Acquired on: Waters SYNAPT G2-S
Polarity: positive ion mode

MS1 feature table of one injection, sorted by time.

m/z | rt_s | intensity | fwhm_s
372.127 | 110 | 2.3e3 | 5
207.066 | 110 | 2.2e3 | 6
167.107 | 110 | 2.0e3 | 11
132.045 | 110 | 2.0e3 | 7
163.112 | 110 | 1.9e3 | 6
200.165 | 110 | 1.7e3 | 10
186.071 | 110 | 1.5e3 | 9
199.022 | 110 | 1.4e3 | 4
119.086 | 110 | 1.3e3 | 11
281.100 | 110 | 1.3e3 | 10
242.139 | 110 | 1.2e3 | 18
105.070 | 110 | 1.0e3 | 26
152.107 | 110 | 1.0e3 | 11
241.102 | 110 | 9.7e2 | 9
133.065 | 110 | 8.6e2 | 26
227.139 | 111 | 6.8e3 | 5
243.066 | 111 | 4.8e3 | 3
158.061 | 111 | 4.1e3 | 5
276.158 | 111 | 2.9e3 | 4
201.125 | 111 | 1.5e3 | 7
423.163 | 111 | 1.4e3 | 9
177.091 | 111 | 8.2e2 | 14
222.113 | 111 | 5.9e2 | 14
209.129 | 112 | 7.5e3 | 6
387.163 | 112 | 6.1e3 | 7
166.123 | 112 | 4.1e3 | 7
181.086 | 112 | 3.3e3 | 5
511.272 | 112 | 2.9e3 | 4
163.076 | 112 | 2.6e3 | 5
135.081 | 112 | 2.1e3 | 5
547.144 | 112 | 1.8e3 | 3
283.113 | 112 | 1.4e3 | 16
293.099 | 112 | 1.4e3 | 8
339.093 | 113 | 7.6e3 | 4
158.097 | 113 | 7.1e3 | 6
160.076 | 113 | 7.1e3 | 4
166.087 | 113 | 6.9e3 | 5
189.127 | 113 | 5.5e3 | 5
123.044 | 113 | 4.0e3 | 6
266.139 | 113 | 3.9e3 | 4
231.113 | 113 | 3.8e3 | 7
180.066 | 113 | 3.6e3 | 5
269.150 | 113 | 3.2e3 | 5
207.138 | 113 | 2.9e3 | 9
187.077 | 113 | 2.8e3 | 6
206.041 | 113 | 2.8e3 | 5
148.076 | 113 | 2.6e3 | 7
284.107 | 113 | 2.0e3 | 5
329.158 | 113 | 2.0e3 | 10
147.117 | 113 | 1.2e3 | 13
173.097 | 113 | 1.2e3 | 16
333.145 | 113 | 7.9e2 | 6
145.029 | 115 | 5.4e3 | 4
331.133 | 115 | 4.7e3 | 6
178.045 | 115 | 4.2e3 | 5
343.137 | 115 | 3.9e3 | 7
227.071 | 115 | 3.7e3 | 6
143.073 | 115 | 3.0e3 | 10
181.098 | 115 | 2.3e3 | 4
328.225 | 115 | 8.1e2 | 7
233.129 | 116 | 6.7e3 | 3
146.097 | 116 | 5.6e3 | 5
170.082 | 116 | 3.9e3 | 3
109.102 | 116 | 3.7e3 | 5
162.092 | 116 | 3.0e3 | 7
176.107 | 116 | 2.7e3 | 5
345.158 | 116 | 2.7e3 | 8
163.123 | 116 | 2.6e3 | 5
122.061 | 116 | 2.5e3 | 5
151.112 | 116 | 2.1e3 | 6
128.071 | 116 | 2.1e3 | 3
357.152 | 116 | 1.9e3 | 6
247.111 | 116 | 1.8e3 | 5
311.146 | 116 | 1.6e3 | 17
132.081 | 116 | 1.4e3 | 10
265.118 | 116 | 1.3e3 | 8
164.108 | 116 | 1.3e3 | 11
281.138 | 116 | 1.2e3 | 7
215.104 | 116 | 1.1e3 | 8
324.228 | 116 | 5.6e2 | 9
191.143 | 117 | 1.9e3 | 4
425.178 | 117 | 1.8e3 | 6
173.133 | 117 | 1.8e3 | 5
341.080 | 117 | 1.3e3 | 7
313.128 | 117 | 1.1e3 | 5
187.110 | 117 | 1.0e3 | 15
378.168 | 117 | 7.5e2 | 9
109.065 | 117 | 5.5e2 | 12
411.163 | 118 | 5.9e3 | 7
247.075 | 118 | 3.5e3 | 3
225.111 | 118 | 2.5e3 | 4
477.103 | 118 | 2.4e3 | 4
463.088 | 118 | 2.2e3 | 3
172.061 | 118 | 2.1e3 | 3
555.299 | 118 | 1.6e3 | 3
179.107 | 119 | 3.4e3 | 4
240.122 | 119 | 2.8e3 | 5
287.055 | 119 | 2.6e3 | 5
125.096 | 119 | 1.4e3 | 8
224.092 | 119 | 1.1e3 | 11
280.116 | 119 | 9.2e2 | 10
211.109 | 119 | 8.1e2 | 8
302.150 | 120 | 7.2e3 | 7
275.092 | 120 | 2.4e3 | 4
206.047 | 120 | 1.5e3 | 5
159.092 | 120 | 1.3e3 | 5
161.097 | 120 | 1.2e3 | 10
170.060 | 120 | 1.1e3 | 5
413.176 | 120 | 9.8e2 | 4
151.112 | 121 | 4.9e3 | 5
244.100 | 121 | 4.8e3 | 5
170.082 | 121 | 4.4e3 | 4
123.117 | 121 | 3.9e3 | 6
208.134 | 121 | 3.3e3 | 5
158.082 | 121 | 3.2e3 | 5
369.116 | 121 | 2.9e3 | 4
177.103 | 121 | 1.9e3 | 4
195.077 | 121 | 1.8e3 | 5
352.136 | 121 | 1.3e3 | 3
427.194 | 121 | 1.3e3 | 8
107.086 | 121 | 1.3e3 | 27
266.136 | 121 | 1.2e3 | 8
216.139 | 121 | 9.3e2 | 6
196.096 | 122 | 3.1e3 | 8
342.191 | 122 | 2.9e3 | 5
236.091 | 122 | 2.9e3 | 7
153.055 | 122 | 1.5e3 | 6
262.108 | 122 | 8.4e2 | 4
193.050 | 122 | 7.7e2 | 7
439.160 | 122 | 6.1e2 | 12
255.135 | 123 | 5.4e3 | 4
154.123 | 123 | 3.6e3 | 3
319.128 | 123 | 2.7e3 | 5
283.115 | 123 | 2.4e3 | 7
353.084 | 123 | 2.0e3 | 7
206.082 | 123 | 1.1e3 | 5
360.193 | 123 | 1.1e3 | 7
213.124 | 123 | 8.8e2 | 6
194.967 | 123 | 5.8e2 | 5
211.096 | 123 | 5.5e2 | 14
144.045 | 124 | 3.7e3 | 5
118.066 | 124 | 3.4e3 | 6
252.121 | 124 | 3.0e3 | 4
242.139 | 124 | 2.8e3 | 5
137.097 | 124 | 2.0e3 | 5
594.370 | 124 | 1.9e3 | 5
241.105 | 124 | 1.6e3 | 9
269.136 | 124 | 1.2e3 | 12
152.108 | 124 | 9.4e2 | 5
250.108 | 124 | 5.8e2 | 15
387.201 | 124 | 5.8e2 | 5
251.089 | 125 | 3.9e3 | 5
163.039 | 125 | 3.4e3 | 4
123.044 | 125 | 2.9e3 | 5
410.103 | 125 | 2.6e3 | 4
198.073 | 125 | 2.5e3 | 3
263.089 | 125 | 2.3e3 | 3
174.056 | 125 | 2.0e3 | 9
229.086 | 125 | 1.1e3 | 4
302.197 | 125 | 9.2e2 | 15
177.092 | 125 | 9.1e2 | 14
298.075 | 125 | 8.4e2 | 5
327.159 | 125 | 4.5e2 | 8
272.063 | 125 | 4.2e2 | 7
194.082 | 126 | 5.5e3 | 4
187.124 | 126 | 4.3e3 | 3
236.050 | 126 | 2.2e3 | 3
193.086 | 126 | 1.8e3 | 5
329.152 | 126 | 1.8e3 | 3
471.070 | 126 | 1.5e3 | 4
239.089 | 126 | 1.4e3 | 9
266.101 | 126 | 1.2e3 | 9
244.118 | 126 | 9.3e2 | 6
429.208 | 126 | 7.0e2 | 10
117.071 | 126 | 4.6e2 | 13
209.118 | 127 | 6.4e3 | 4
150.092 | 127 | 6.0e3 | 5
253.155 | 127 | 4.7e3 | 5
191.107 | 127 | 4.7e3 | 4
209.136 | 127 | 4.3e3 | 4
249.111 | 127 | 4.1e3 | 5
149.097 | 127 | 3.8e3 | 5
162.092 | 127 | 3.0e3 | 5
227.128 | 127 | 2.9e3 | 4
222.111 | 127 | 2.6e3 | 6
120.081 | 127 | 2.6e3 | 5
131.086 | 127 | 2.2e3 | 5
122.061 | 127 | 2.0e3 | 7
167.107 | 127 | 1.7e3 | 5
279.171 | 127 | 1.3e3 | 6
190.087 | 127 | 1.3e3 | 7
121.102 | 127 | 1.1e3 | 45
135.117 | 127 | 9.7e2 | 6
145.049 | 127 | 9.3e2 | 6
233.118 | 127 | 8.9e2 | 30
440.190 | 128 | 3.8e3 | 5
197.117 | 128 | 2.5e3 | 6
163.112 | 128 | 2.5e3 | 6
425.179 | 128 | 2.1e3 | 6
219.102 | 128 | 2.0e3 | 7
